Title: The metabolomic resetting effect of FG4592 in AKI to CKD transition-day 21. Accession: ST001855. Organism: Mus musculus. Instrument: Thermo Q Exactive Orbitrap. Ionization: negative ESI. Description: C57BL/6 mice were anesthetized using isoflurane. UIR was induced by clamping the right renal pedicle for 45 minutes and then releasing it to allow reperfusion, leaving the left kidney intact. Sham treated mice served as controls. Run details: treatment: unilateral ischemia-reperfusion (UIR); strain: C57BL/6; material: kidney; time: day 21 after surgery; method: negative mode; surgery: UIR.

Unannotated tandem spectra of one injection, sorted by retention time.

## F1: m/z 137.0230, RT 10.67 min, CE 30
-----
- 93.0330 = 100
- 109.0029 = 44
- 137.0230 = 44
- 93.0442 = 13
- 94.0281 = 11
- 65.9969 = 6
- 99.9240 = 5
- 94.0361 = 5
-----

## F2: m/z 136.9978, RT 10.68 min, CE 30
-----
- 93.0330 = 100
- 109.0029 = 34
- 93.0440 = 14
- 94.0281 = 10
- 65.9969 = 6
- 99.9241 = 5
- 80.9632 = 4
-----

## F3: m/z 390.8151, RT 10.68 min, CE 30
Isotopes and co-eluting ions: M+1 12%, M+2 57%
-----
- 115.0135 = 100
- 87.0185 = 16
- 94.9999 = 4
-----

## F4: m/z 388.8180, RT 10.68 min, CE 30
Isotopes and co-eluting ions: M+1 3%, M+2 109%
-----
- 115.0135 = 100
- 87.0183 = 17
- 177.9023 = 5
- 95.0000 = 4
-----

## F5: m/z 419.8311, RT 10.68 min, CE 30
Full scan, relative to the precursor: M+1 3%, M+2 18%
-----
- 61.9868 = 100
- 115.0131 = 6
-----

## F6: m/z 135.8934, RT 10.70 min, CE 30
-----
- 135.8935 = 100
- 92.0239 = 76
- 93.0330 = 31
- 109.0030 = 12
- 99.9240 = 10
- 92.0490 = 8
- 80.9633 = 6
- 93.0275 = 5
- 108.0439 = 3
-----

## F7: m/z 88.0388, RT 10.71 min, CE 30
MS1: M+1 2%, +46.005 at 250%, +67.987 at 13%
-----
- 88.0388 = 100
- 59.0122 = 9
- 71.0123 = 7
- 72.9911 = 1
-----

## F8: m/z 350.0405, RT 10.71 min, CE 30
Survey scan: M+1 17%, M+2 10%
-----
- 61.9868 = 100
- 116.9268 = 10
- 191.0675 = 8
-----

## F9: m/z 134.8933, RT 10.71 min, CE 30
-----
- 134.8934 = 100
- 92.0238 = 14
- 99.9240 = 1
-----

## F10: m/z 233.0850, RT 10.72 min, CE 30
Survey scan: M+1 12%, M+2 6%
-----
- 233.0851 = 100
- 96.9586 = 65
-----

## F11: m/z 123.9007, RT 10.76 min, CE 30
-----
- 94.0283 = 100
- 123.9007 = 61
- 96.0441 = 23
- 66.0333 = 15
- 95.0122 = 10
- 94.9790 = 10
- 80.0490 = 6
-----

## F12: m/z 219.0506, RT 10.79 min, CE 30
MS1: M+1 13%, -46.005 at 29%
-----
- 88.0387 = 100
- 112.9839 = 57
- 146.0813 = 41
- 172.9562 = 25
- 148.9101 = 11
- 60.9531 = 9
-----

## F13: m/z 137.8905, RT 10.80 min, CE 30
-----
- 93.0331 = 100
- 137.8904 = 97
- 109.0029 = 47
- 94.0283 = 22
- 94.0364 = 9
- 99.9241 = 8
- 95.0235 = 8
- 65.9969 = 7
- 111.0182 = 6
- 111.0073 = 6
-----

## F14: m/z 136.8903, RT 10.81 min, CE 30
-----
- 136.8905 = 100
- 93.0331 = 21
- 109.0030 = 9
- 93.0441 = 3
- 65.9970 = 2
- 99.9240 = 1
- 94.0282 = 1
- 92.0490 = 1
- 80.9635 = 1
-----

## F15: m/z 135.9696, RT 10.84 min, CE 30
-----
- 135.9697 = 100
- 92.0239 = 68
- 93.0330 = 65
- 109.0029 = 31
- 99.9242 = 11
- 93.0444 = 10
- 80.9638 = 9
- 92.0489 = 8
- 108.0438 = 7
- 65.9968 = 4
-----

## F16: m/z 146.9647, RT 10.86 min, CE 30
-----
- 61.9868 = 100
- 59.0123 = 10
- 120.0654 = 8
- 129.0183 = 4
-----

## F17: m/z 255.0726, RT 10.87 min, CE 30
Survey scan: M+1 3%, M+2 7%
-----
- 209.0667 = 100
- 219.8459 = 49
- 237.8688 = 48
- 94.9790 = 42
- 66.9835 = 29
- 202.0622 = 28
- 55.0058 = 25
-----

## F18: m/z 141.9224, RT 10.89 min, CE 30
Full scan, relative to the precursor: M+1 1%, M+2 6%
-----
- 99.9243 = 100
- 141.9225 = 12
- 100.9244 = 8
- 109.9326 = 6
-----

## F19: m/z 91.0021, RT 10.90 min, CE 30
-----
- 84.8689 = 100
- 65.0127 = 87
-----

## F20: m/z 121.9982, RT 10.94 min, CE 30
-----
- 94.0283 = 100
- 61.9869 = 20
- 95.0125 = 17
- 65.9966 = 9
- 94.9790 = 8
- 121.9984 = 8
- 66.0332 = 7
-----

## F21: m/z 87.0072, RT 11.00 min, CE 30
-----
- 87.0072 = 100
- 59.0120 = 11
- 59.9837 = 2
-----

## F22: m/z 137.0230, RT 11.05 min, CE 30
-----
- 93.0330 = 100
- 109.0029 = 50
- 137.0230 = 40
- 93.0440 = 13
- 94.0282 = 12
- 99.9242 = 8
- 65.9970 = 7
- 94.0363 = 6
- 92.0489 = 5
-----

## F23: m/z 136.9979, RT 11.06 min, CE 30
-----
- 93.0331 = 100
- 109.0029 = 45
- 93.0441 = 14
- 94.0281 = 10
- 65.9970 = 7
- 99.9241 = 5
- 92.0489 = 4
-----

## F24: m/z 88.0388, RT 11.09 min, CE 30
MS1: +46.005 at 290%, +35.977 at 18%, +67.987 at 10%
-----
- 88.0390 = 100
- 59.0123 = 8
- 71.0124 = 7
- 72.9913 = 1
- 67.9232 = 1
-----

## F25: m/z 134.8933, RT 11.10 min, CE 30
-----
- 134.8934 = 100
- 92.0239 = 11
- 99.9244 = 1
- 107.0346 = 1
- 90.0083 = 1
-----

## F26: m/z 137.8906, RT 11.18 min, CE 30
-----
- 137.8905 = 100
- 93.0331 = 86
- 109.0029 = 36
- 94.0283 = 20
- 93.0440 = 12
- 94.0361 = 8
- 99.9241 = 8
- 108.0200 = 6
- 65.9969 = 5
- 111.0075 = 5
- 110.0233 = 5
- 111.0185 = 5
- 95.0233 = 5
-----

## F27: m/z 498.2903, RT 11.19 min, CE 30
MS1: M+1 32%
-----
- 498.2908 = 100
- 360.1891 = 1
- 179.1306 = 1
- 89.0536 = 1
-----

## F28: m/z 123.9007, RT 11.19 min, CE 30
-----
- 94.0283 = 100
- 123.9007 = 76
- 96.0440 = 23
- 66.0333 = 14
- 95.0121 = 10
- 122.0230 = 7
- 80.0488 = 7
- 82.0282 = 6
- 94.9792 = 6
-----

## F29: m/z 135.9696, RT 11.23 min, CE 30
-----
- 135.9697 = 100
- 93.0330 = 59
- 92.0239 = 56
- 109.0029 = 31
- 99.9243 = 14
- 93.0440 = 9
- 92.0488 = 8
- 80.9632 = 6
- 65.9966 = 5
- 108.0437 = 4
- 65.0129 = 3
- 105.9589 = 2
-----

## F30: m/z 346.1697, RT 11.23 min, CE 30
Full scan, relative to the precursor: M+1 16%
-----
- 124.0060 = 100
- 346.1699 = 17
-----

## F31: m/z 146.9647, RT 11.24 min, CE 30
-----
- 61.9868 = 100
- 59.0123 = 11
- 120.0655 = 6
- 57.9741 = 5
- 129.0182 = 5
-----

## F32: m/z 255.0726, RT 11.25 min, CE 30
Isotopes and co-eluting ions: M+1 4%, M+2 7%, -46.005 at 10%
-----
- 209.0668 = 100
- 94.9790 = 55
- 189.1056 = 27
- 219.8456 = 25
- 252.8141 = 25
- 119.0645 = 24
- 92.0871 = 24
- 82.0459 = 22
- 104.1227 = 22
- 161.8574 = 21
- 55.9624 = 20
- 75.0009 = 20
- 61.9679 = 19
-----

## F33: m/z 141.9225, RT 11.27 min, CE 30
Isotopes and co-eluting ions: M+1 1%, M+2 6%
-----
- 99.9244 = 100
- 141.9226 = 12
- 109.9326 = 8
- 100.9245 = 8
-----

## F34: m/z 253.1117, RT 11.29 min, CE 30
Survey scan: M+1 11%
-----
- 253.1117 = 100
- 96.9585 = 13
- 120.9753 = 2
- 74.0231 = 2
- 209.1550 = 2
- 212.8307 = 1
- 134.8545 = 1
- 61.9863 = 1
- 117.0654 = 1
- 76.9200 = 1
-----

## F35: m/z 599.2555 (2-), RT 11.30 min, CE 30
-----
- 113.0230 = 100
- 961.4491 = 41
- 489.2272 = 38
- 699.3069 = 37
- 540.2053 = 35
- 85.0278 = 35
- 540.7074 = 29
- 861.3666 = 24
- 101.0226 = 22
- 590.2524 = 22
- 590.7535 = 20
- 979.4551 = 20
- 862.3583 = 19
- 962.4474 = 16
- 95.0120 = 15
- 541.2086 = 10
- 431.1674 = 10
- 781.3874 = 9
- 980.4549 = 9
- 599.2555 = 8
- 943.4410 = 8
- 755.2867 = 8
- 99.0070 = 7
- 700.3078 = 7
- 701.2991 = 7
- 471.2161 = 7
- 92.6729 = 6
- 833.3161 = 6
- 143.0338 = 6
- 160.0368 = 6
- 863.3321 = 6
- 125.0226 = 6
- 1118.5460 = 5
- 430.1747 = 5
- 944.1732 = 5
- 434.5347 = 5
-----

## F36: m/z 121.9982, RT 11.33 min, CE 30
-----
- 94.0283 = 100
- 61.9868 = 16
- 95.0124 = 15
- 65.9969 = 13
- 94.9790 = 12
- 121.9984 = 10
- 66.0332 = 7
-----

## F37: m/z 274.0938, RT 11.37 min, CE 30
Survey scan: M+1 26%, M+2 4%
-----
- 89.0228 = 100
- 274.0937 = 79
- 116.9274 = 32
- 117.9270 = 16
- 206.8968 = 7
- 238.7900 = 5
- 177.9023 = 4
-----

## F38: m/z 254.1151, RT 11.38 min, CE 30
-----
- 254.1151 = 100
- 96.9586 = 91
-----

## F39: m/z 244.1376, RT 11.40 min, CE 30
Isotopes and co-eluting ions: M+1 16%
-----
- 110.0234 = 100
- 154.9462 = 54
- 116.8496 = 16
- 155.1079 = 14
- 104.9788 = 13
-----

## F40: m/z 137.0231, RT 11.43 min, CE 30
-----
- 93.0331 = 100
- 137.0231 = 48
- 109.0029 = 46
- 94.0283 = 11
- 65.9969 = 7
- 92.0489 = 5
-----
